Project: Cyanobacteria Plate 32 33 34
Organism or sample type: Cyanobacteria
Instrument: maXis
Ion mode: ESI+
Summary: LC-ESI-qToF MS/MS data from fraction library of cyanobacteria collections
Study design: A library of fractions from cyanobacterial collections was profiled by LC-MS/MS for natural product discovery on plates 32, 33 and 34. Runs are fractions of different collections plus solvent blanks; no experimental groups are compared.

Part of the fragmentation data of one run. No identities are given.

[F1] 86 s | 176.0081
# tall
116.0053
# medium
107.0000 / 125.0116 / 137.0010 / 146.0068 / 147.0038
# short
97.9944 / 99.9895 / 101.0031 / 107.9989 / 117.0043 / 126.0068 / 137.9984 / 138.9996 / 148.0117 / 155.0108

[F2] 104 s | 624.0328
# tall
622.0283
# short
125.9906 / 243.9377 / 274.9291 / 287.9410 / 290.9284 / 331.9463 / 351.9589 / 353.9567 / 393.9668 / 413.9753 / 455.9843 / 475.9914 / 477.9898 / 493.9995 / 540.0030 / 541.0067 / 622.1866

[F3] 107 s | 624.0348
# tall
622.0308
# short
269.9350 / 289.9393 / 290.9242 / 331.9460 / 333.9601 / 373.9742 / 393.9659 / 413.9826 / 475.9855 / 477.9916 / 540.0049 / 541.0107 / 558.0124 / 624.0311

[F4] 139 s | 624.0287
# tall
622.0294
# short
287.9501 / 309.9564 / 331.9519 / 349.9588 / 353.9536 / 371.9652 / 413.9575 / 415.9615 / 455.9942 / 456.9901 / 475.9892 / 477.9885 / 539.9972 / 558.0175

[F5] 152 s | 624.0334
# tall
622.0289
# short
289.9412 / 331.9540 / 351.9590 / 353.9572 / 393.9683 / 411.9813 / 413.9826 / 415.9672 / 455.9877 / 475.9902 / 477.9874 / 540.0062 / 558.0019 / 621.2908 / 624.0379

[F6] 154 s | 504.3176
# tall
504.3192
# medium
377.2511
# short
124.0775 / 151.0854 / 168.1079 / 218.0966 / 223.1396 / 236.1792 / 237.1727 / 335.2410 / 359.2407 / 378.2578

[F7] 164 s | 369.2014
# tall
369.2007
# medium
195.1485
# short
105.0711 / 125.0680 / 129.0743 / 135.0792 / 140.0498 / 181.1412 / 183.1139 / 193.1294 / 309.1812 / 310.1814 / 350.1603 / 367.1789 / 367.2101

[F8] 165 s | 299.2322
# tall
299.2323
# medium
123.0539 / 181.1333 / 211.1432
# short
105.0667 / 111.0533 / 125.0628 / 137.0637 / 139.1223 / 141.0641 / 146.0635 / 151.1307 / 165.1371 / 170.1481 / 180.9843 / 182.1416 / 183.1438 / 193.1311 / 223.1347 / 223.1846 / 229.1543 / 243.1088 / 257.2435 / 263.1595 / 297.1887

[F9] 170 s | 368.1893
# tall
368.1888
# short
97.0102 / 103.0545 / 105.0684 / 120.0867 / 135.0765 / 135.1139 / 137.0448 / 152.0555 / 159.1158 / 162.0182 / 171.0467 / 181.0996 / 183.0863 / 185.1231 / 187.1090 / 215.1104 / 237.1540 / 252.1405 / 269.2154 / 273.1778 / 324.2628 / 351.1823 / 352.1611 / 366.1701 / 366.2172 / 366.2589

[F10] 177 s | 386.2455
# tall
188.0524 / 386.2450
# medium
100.1122 / 138.0890 / 156.1019 / 205.0783 / 370.2322 / 377.2379
# short
120.0823 / 133.0607 / 152.0479 / 154.1227 / 157.1056 / 173.0238 / 186.1498 / 189.0554 / 191.0848 / 199.1798 / 204.1580 / 214.1445 / 222.1457 / 227.1708 / 255.2041 / 273.1620 / 360.1719 / 361.1827 / 370.7319 / 384.2794

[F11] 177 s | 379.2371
# tall
188.0528 / 379.2377
# medium
138.0904 / 170.1173 / 185.1655 / 205.0781 / 363.2257
# short
100.1128 / 120.0797 / 124.0759 / 139.0950 / 140.1057 / 154.1214 / 171.1184 / 171.1504 / 172.1326 / 189.0550 / 190.0484 / 213.1583 / 214.1621 / 241.1931 / 246.1487 / 273.1620 / 277.1939 / 347.2113 / 363.7258 / 374.1871 / 377.2292

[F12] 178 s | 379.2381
# tall
188.0532
# medium
138.0913 / 170.1171 / 171.1489 / 205.0789 / 363.2235 / 379.2375
# short
140.1069 / 154.1222 / 172.1315 / 173.0295 / 185.1640 / 189.0556 / 190.0490 / 199.1439 / 206.0825 / 213.1591 / 273.1609 / 280.1672 / 363.7261 / 374.1881

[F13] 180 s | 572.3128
# tall
128.1436 / 572.3122
# medium
466.2707
# short
129.1475 / 138.0883 / 170.1159 / 188.0497 / 386.2463 / 386.7422 / 387.2457 / 467.2726

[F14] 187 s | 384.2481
# tall
188.0529
# medium
154.1227 / 170.1175 / 185.1643 / 205.0797 / 213.1597 / 370.2332
# short
98.0596 / 100.1116 / 120.0808 / 138.0906 / 156.1007 / 173.0316 / 186.1485 / 189.0552 / 190.0493 / 206.0828 / 227.1771 / 260.1624 / 280.1696 / 329.7020 / 354.2198 / 370.7346 / 371.2331 / 374.1895

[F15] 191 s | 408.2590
# tall
114.1279 / 188.0529 / 408.2576
# medium
138.0901 / 154.1214 / 158.1172 / 170.1173 / 205.0780
# short
115.1321 / 155.1205 / 168.1373 / 171.1220 / 186.0388 / 186.1486 / 187.1503 / 189.0549 / 237.1585 / 237.1957 / 277.1915 / 280.1700 / 315.1825 / 331.1832 / 390.1991 / 391.2468 / 392.2405 / 392.7455 / 406.3358 / 406.7554

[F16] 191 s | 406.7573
# tall
188.0527
# medium
114.1280 / 138.0914 / 140.1071 / 155.1177 / 158.1169 / 170.1168
# short
120.0765 / 123.0805 / 127.1231 / 149.0976 / 154.1222 / 168.1372 / 171.1187 / 173.0285 / 183.1876 / 186.1490 / 189.0550 / 190.0495 / 205.0772 / 227.2170 / 347.7068 / 376.2309 / 376.7384 / 392.2479 / 398.3411 / 404.3285 / 405.2534

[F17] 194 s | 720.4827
# tall
702.4713 / 703.4735
# medium
201.0689 / 294.2436 / 424.2638 / 425.2431 / 648.4410 / 704.4760 / 720.4799
# short
115.0850 / 157.0963 / 235.0990 / 243.0778 / 244.0776 / 276.2301 / 303.2426 / 321.2513 / 339.2627 / 407.2370 / 408.2352 / 426.2542 / 442.2741 / 581.4516 / 630.4274 / 649.4308 / 657.3282 / 666.4512 / 684.4608

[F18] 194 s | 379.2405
# tall
379.2400
# medium
248.1631 / 359.2184 / 377.2281
# short
107.0830 / 114.0906 / 135.0798 / 149.0933 / 151.0573 / 156.0849 / 181.1216 / 187.1102 / 188.0527 / 195.1242 / 255.0541 / 328.1822 / 350.1777 / 376.2327 / 377.1855

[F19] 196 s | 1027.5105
# tall
1027.5133
# medium
243.1122
# short
215.1186 / 268.1339 / 454.1606 / 455.1457 / 459.2239 / 523.7304 / 573.2756 / 592.2817 / 671.3599 / 734.3039 / 757.3472 / 896.4163 / 983.4769 / 1007.4535 / 1008.4615 / 1010.4963

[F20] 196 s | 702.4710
# tall
684.4605
# medium
276.2339 / 407.2350 / 685.4586
# short
109.0997 / 123.0609 / 201.0718 / 244.0735 / 277.2394 / 294.2368 / 303.2363 / 328.1883 / 331.1914 / 379.2401 / 424.2613 / 425.2576 / 442.2759 / 443.2747 / 450.2383 / 457.1837 / 630.4326 / 648.4332 / 650.4414 / 666.4686 / 684.6026 / 686.4597 / 700.4462 / 702.4780

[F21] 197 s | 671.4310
# tall
340.2593
# medium
100.1117 / 341.2618 / 453.3438
# short
185.1652 / 210.1480 / 211.1501 / 213.1590 / 454.3480

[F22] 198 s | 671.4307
# tall
340.2596
# medium
100.1116 / 185.1647 / 341.2615 / 453.3429
# short
101.1167 / 128.1087 / 210.1501 / 213.1601 / 241.1929 / 340.3086 / 341.3180 / 342.2628 / 347.1772 / 454.3462

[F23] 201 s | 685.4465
# tall
100.1118 / 354.2754
# medium
227.1739 / 355.2776 / 467.3591 / 468.3625
# short
101.1145 / 199.1804 / 210.1470 / 228.1777 / 469.3649

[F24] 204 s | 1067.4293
# tall
215.1171 / 243.1126
# medium
187.1242 / 228.0012 / 229.9980 / 244.1167 / 268.1277 / 271.1647 / 437.2422 / 498.0993 / 500.1014 / 1065.4286 / 1067.4305
# short
120.0799 / 158.0969 / 167.0797 / 170.1150 / 216.1177 / 298.1546 / 326.1513 / 387.0906 / 388.0342 / 389.0922 / 419.2277 / 438.2408 / 501.1038 / 583.1393 / 631.2004

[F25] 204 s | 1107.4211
# tall
1105.4232 / 1107.4225
# short
561.1956 / 562.1960 / 562.6946 / 737.3472 / 1061.4133 / 1087.3964 / 1088.3976 / 1089.4298

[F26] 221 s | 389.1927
# tall
137.0405 / 153.0602 / 159.0789 / 161.0972 / 166.0688 / 178.0696 / 181.0921 / 227.1413 / 342.1869 / 374.2142
# medium
99.0241 / 105.0725 / 107.0481 / 129.0707 / 136.9752 / 140.0538 / 148.1132 / 149.0213 / 155.0950 / 180.0851 / 193.0624 / 194.1015 / 274.1236 / 275.2046 / 291.1914 / 345.1681 / 387.2289 / 389.1949

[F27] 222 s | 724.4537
# tall
724.4534
# medium
680.4641 / 681.4662
# short
195.0534 / 201.0735 / 259.0939 / 296.0732 / 331.1887 / 351.2606 / 357.2014 / 359.2181 / 370.2245 / 377.2327 / 395.2346 / 409.2531 / 437.2444 / 438.2418 / 446.2917 / 462.2733 / 524.2687 / 637.4225 / 638.4283 / 639.4371 / 662.4628 / 682.4723 / 702.4644 / 703.4791 / 704.4678

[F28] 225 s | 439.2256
# tall
197.0380 / 421.2146
# medium
422.2169
# short
109.1012 / 111.9860 / 129.9939 / 179.0274 / 180.0106 / 198.0232 / 199.0325 / 215.0466 / 241.0281 / 423.2148 / 439.2259

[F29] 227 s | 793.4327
# tall
793.4330
# short
105.0680 / 352.2832 / 357.2126 / 373.1622 / 400.2157 / 461.2146 / 547.3614 / 789.4695 / 790.4684 / 791.3849 / 791.4897

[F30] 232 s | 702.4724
# tall
437.1927 / 702.4710
# medium
201.0682 / 407.2347 / 438.1976 / 442.2675 / 700.4563
# short
184.0390 / 185.0388 / 189.1624 / 207.1725 / 295.2272 / 363.2505 / 408.2414 / 424.2646 / 425.2472 / 437.2505 / 439.2031 / 443.2836 / 450.2443 / 460.2781 / 630.4374 / 648.4405 / 664.4327 / 666.4451 / 667.4497 / 682.4521 / 684.4581
